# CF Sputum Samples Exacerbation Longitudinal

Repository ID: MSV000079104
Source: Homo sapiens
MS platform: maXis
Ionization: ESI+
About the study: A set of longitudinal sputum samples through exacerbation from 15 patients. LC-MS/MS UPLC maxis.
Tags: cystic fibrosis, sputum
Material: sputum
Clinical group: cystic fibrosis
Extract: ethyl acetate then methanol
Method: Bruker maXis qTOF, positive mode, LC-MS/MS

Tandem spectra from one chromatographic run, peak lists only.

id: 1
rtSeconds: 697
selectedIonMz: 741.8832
ProductMz | I [%]
--- | ---
135.0071 | 39
151.1309 | 24
158.9586 | 41
200.9571 | 80
226.9543 | 59
227.9552 | 36
265.9657 | 54
270.9815 | 28
333.9537 | 25
336.9302 | 100
353.2344 | 24
362.9309 | 32
381.3100 | 28
402.9460 | 24
END

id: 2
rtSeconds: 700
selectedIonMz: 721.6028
ProductMz | I [%]
--- | ---
107.9671 | 11
158.9692 | 16
175.9559 | 13
226.9540 | 41
243.9474 | 17
265.9740 | 11
310.9356 | 17
362.9260 | 17
378.8987 | 11
430.9496 | 14
518.2280 | 11
679.4915 | 11
718.8845 | 12
721.6016 | 100
END

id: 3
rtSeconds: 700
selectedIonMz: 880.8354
ProductMz | I [%]
--- | ---
158.9648 | 75
226.9555 | 94
270.9722 | 46
295.9395 | 48
362.9247 | 54
404.9580 | 46
474.9511 | 54
540.8989 | 66
542.9434 | 46
608.8917 | 100
676.8791 | 71
744.8566 | 55
771.3270 | 50
810.8202 | 49
END

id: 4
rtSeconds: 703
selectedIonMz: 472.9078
ProductMz | I [%]
--- | ---
129.9904 | 22
135.0033 | 100
135.0230 | 19
158.9636 | 15
200.9511 | 54
208.0751 | 18
226.9604 | 20
229.1226 | 14
330.8912 | 14
349.1914 | 17
370.8799 | 15
458.3844 | 14
471.3481 | 13
471.3946 | 25
END

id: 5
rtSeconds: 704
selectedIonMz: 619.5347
ProductMz | I [%]
--- | ---
159.9714 | 16
226.9543 | 26
227.9522 | 15
231.9297 | 15
265.9707 | 15
270.9860 | 15
276.9417 | 15
282.3276 | 17
298.9203 | 18
342.3140 | 17
363.2916 | 26
464.8968 | 15
465.2057 | 20
619.5322 | 100
END

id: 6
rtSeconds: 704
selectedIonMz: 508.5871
ProductMz | I [%]
--- | ---
90.9777 | 13
129.9836 | 14
150.1319 | 13
174.1338 | 9
200.9572 | 17
230.9245 | 10
270.3148 | 13
284.3263 | 12
290.1310 | 11
326.2197 | 10
338.9036 | 11
389.2577 | 10
469.4090 | 13
508.5844 | 100
END

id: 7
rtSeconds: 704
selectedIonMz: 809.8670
ProductMz | I [%]
--- | ---
150.1295 | 100
151.1322 | 12
226.9577 | 18
242.9382 | 15
294.9521 | 12
401.9306 | 16
404.9179 | 10
469.9262 | 18
498.9111 | 12
537.9148 | 18
540.9020 | 29
608.8894 | 13
684.4260 | 10
704.8347 | 14
END

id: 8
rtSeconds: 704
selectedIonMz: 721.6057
ProductMz | I [%]
--- | ---
217.0844 | 31
226.9550 | 100
228.9607 | 29
242.9282 | 37
243.9483 | 45
294.9431 | 44
370.0601 | 29
430.9207 | 31
472.9297 | 33
483.5272 | 44
540.4765 | 31
619.5378 | 33
665.4863 | 41
721.5959 | 58
END

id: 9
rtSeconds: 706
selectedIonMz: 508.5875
ProductMz | I [%]
--- | ---
129.9904 | 17
137.0591 | 16
165.0658 | 12
172.1253 | 14
200.9556 | 23
226.9565 | 12
230.9215 | 12
243.2888 | 13
270.3214 | 13
280.9136 | 11
463.1990 | 11
478.2769 | 18
506.5821 | 18
508.5890 | 100
END

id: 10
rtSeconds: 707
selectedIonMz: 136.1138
ProductMz | I [%]
--- | ---
93.0725 | 5
103.0590 | 5
104.0528 | 13
105.0566 | 7
106.0664 | 27
107.0762 | 5
119.0747 | 5
120.0815 | 58
121.0896 | 100
122.0380 | 5
122.0940 | 10
123.0956 | 6
134.0988 | 18
136.1119 | 41
END

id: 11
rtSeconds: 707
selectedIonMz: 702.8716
ProductMz | I [%]
--- | ---
158.9638 | 11
184.0780 | 5
226.9548 | 100
284.9172 | 5
294.9429 | 12
353.2344 | 5
362.9330 | 28
363.9219 | 5
364.9310 | 8
401.3496 | 5
430.9182 | 15
619.5329 | 5
642.8973 | 6
698.9873 | 6
END

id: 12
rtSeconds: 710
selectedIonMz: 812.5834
ProductMz | I [%]
--- | ---
135.1055 | 15
150.1288 | 100
151.1311 | 15
157.1072 | 9
184.0813 | 8
226.9532 | 29
242.9227 | 8
270.9832 | 26
309.2114 | 8
337.9524 | 8
404.9162 | 20
420.8829 | 8
498.8986 | 8
693.7932 | 8
END

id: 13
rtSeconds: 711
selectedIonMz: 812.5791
ProductMz | I [%]
--- | ---
135.1054 | 12
150.1288 | 100
151.1347 | 21
158.9634 | 13
184.0748 | 13
216.9349 | 9
226.9543 | 29
270.9820 | 12
336.9295 | 16
362.9282 | 18
404.9164 | 23
406.9612 | 11
472.9063 | 12
475.9642 | 9
END

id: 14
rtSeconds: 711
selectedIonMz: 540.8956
ProductMz | I [%]
--- | ---
129.9896 | 22
135.0028 | 67
162.0447 | 12
177.0717 | 16
198.2215 | 15
200.9543 | 100
205.0432 | 12
207.1346 | 12
226.9539 | 23
265.9707 | 12
312.8934 | 12
413.8815 | 13
474.2334 | 16
480.5559 | 13
END

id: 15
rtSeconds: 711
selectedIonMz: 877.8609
ProductMz | I [%]
--- | ---
158.9643 | 42
226.9515 | 100
245.0802 | 33
270.9827 | 35
333.9537 | 33
362.9281 | 30
401.9431 | 39
404.9168 | 71
418.9010 | 31
469.9345 | 36
472.9030 | 69
474.9531 | 30
540.8881 | 39
608.8864 | 55
END

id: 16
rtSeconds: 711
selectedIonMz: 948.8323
ProductMz | I [%]
--- | ---
158.9636 | 44
226.9537 | 100
252.0994 | 23
404.9226 | 39
430.9253 | 37
469.9312 | 32
471.9391 | 25
472.9102 | 62
474.9476 | 35
540.8927 | 51
608.8912 | 33
610.9158 | 25
621.5428 | 27
945.5111 | 25
END

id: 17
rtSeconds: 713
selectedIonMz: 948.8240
ProductMz | I [%]
--- | ---
129.9858 | 18
135.0048 | 22
200.9488 | 16
202.9908 | 17
226.9522 | 100
354.8859 | 17
362.9314 | 40
394.0904 | 17
430.9251 | 33
469.9331 | 16
470.9323 | 23
472.9102 | 29
540.8903 | 46
605.9058 | 22
END

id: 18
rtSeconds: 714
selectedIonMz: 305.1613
ProductMz | I [%]
--- | ---
91.0555 | 62
129.9881 | 26
212.2368 | 70
213.2398 | 31
233.1133 | 30
247.1377 | 47
287.1589 | 34
305.1609 | 100
END

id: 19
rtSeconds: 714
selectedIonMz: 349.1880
ProductMz | I [%]
--- | ---
110.0971 | 45
190.9978 | 57
308.1415 | 55
349.1885 | 100
END

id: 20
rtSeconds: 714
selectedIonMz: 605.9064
ProductMz | I [%]
--- | ---
129.9877 | 22
132.9845 | 19
158.9636 | 26
176.0641 | 16
181.0905 | 15
200.9541 | 100
226.9552 | 31
265.9640 | 23
282.3152 | 52
309.1799 | 15
336.9354 | 21
406.2285 | 14
406.9107 | 15
450.5017 | 15
END

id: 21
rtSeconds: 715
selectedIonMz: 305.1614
ProductMz | I [%]
--- | ---
91.0555 | 28
137.0800 | 13
171.0955 | 27
212.1224 | 24
212.2443 | 100
227.0277 | 22
305.1601 | 45
END

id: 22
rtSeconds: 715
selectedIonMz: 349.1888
ProductMz | I [%]
--- | ---
146.9278 | 3
173.0770 | 21
207.1002 | 24
230.0604 | 15
240.0619 | 15
262.2642 | 20
347.3307 | 15
349.1863 | 100
END

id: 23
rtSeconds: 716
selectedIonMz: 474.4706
ProductMz | I [%]
--- | ---
132.9845 | 46
135.0035 | 79
136.0103 | 40
158.9636 | 75
172.1201 | 59
197.0828 | 36
200.9563 | 100
230.9336 | 50
233.0738 | 45
267.0852 | 45
336.9390 | 46
342.9052 | 43
471.3330 | 43
472.4797 | 46
END

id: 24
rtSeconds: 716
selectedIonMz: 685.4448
ProductMz | I [%]
--- | ---
150.1285 | 21
158.9630 | 51
200.9531 | 20
226.9558 | 20
230.9397 | 24
326.9066 | 21
362.9317 | 21
413.0802 | 21
566.8571 | 20
617.4986 | 29
619.5309 | 55
651.8143 | 20
683.4355 | 27
685.4421 | 100
END

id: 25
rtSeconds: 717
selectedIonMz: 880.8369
ProductMz | I [%]
--- | ---
150.1310 | 51
158.9665 | 45
226.9532 | 100
336.9348 | 35
401.9424 | 61
404.9234 | 47
469.9324 | 45
472.9050 | 79
505.8707 | 34
537.9293 | 35
540.8925 | 39
608.8840 | 37
615.5121 | 36
810.6190 | 37
END

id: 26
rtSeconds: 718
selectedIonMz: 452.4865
ProductMz | I [%]
--- | ---
90.9758 | 5
129.9904 | 7
135.0071 | 7
164.9278 | 5
179.1008 | 5
185.1138 | 6
200.9629 | 6
202.2062 | 6
228.2356 | 12
383.1797 | 6
385.2074 | 6
405.2384 | 5
434.4644 | 5
452.4880 | 100
END

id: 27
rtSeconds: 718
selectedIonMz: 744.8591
ProductMz | I [%]
--- | ---
183.0886 | 18
200.9582 | 24
226.9550 | 71
270.9810 | 31
336.9322 | 24
404.9203 | 28
430.9079 | 19
430.9621 | 19
472.9125 | 100
474.9525 | 31
605.5641 | 21
654.3369 | 21
741.5593 | 18
742.6687 | 25
END

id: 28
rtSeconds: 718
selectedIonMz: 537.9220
ProductMz | I [%]
--- | ---
129.9879 | 88
135.0048 | 29
158.9667 | 100
162.9453 | 32
197.9751 | 42
198.9956 | 21
200.9554 | 88
254.2876 | 29
265.1048 | 27
282.2848 | 39
282.3297 | 29
285.1356 | 21
300.3139 | 29
419.2310 | 27
END

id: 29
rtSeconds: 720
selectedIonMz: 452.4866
ProductMz | I [%]
--- | ---
120.9893 | 19
140.9635 | 15
158.9672 | 20
164.9355 | 16
180.9647 | 17
189.0144 | 16
194.8817 | 15
226.9547 | 20
228.2343 | 15
256.2654 | 20
257.2709 | 23
371.1649 | 14
385.1613 | 16
452.4891 | 100
END

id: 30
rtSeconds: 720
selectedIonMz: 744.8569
ProductMz | I [%]
--- | ---
200.9535 | 25
226.9547 | 100
280.0004 | 26
308.3372 | 25
336.9286 | 59
341.2966 | 24
362.9344 | 38
404.9264 | 51
430.9117 | 32
469.9302 | 30
471.9391 | 24
472.9059 | 76
474.9357 | 48
540.8975 | 30
END
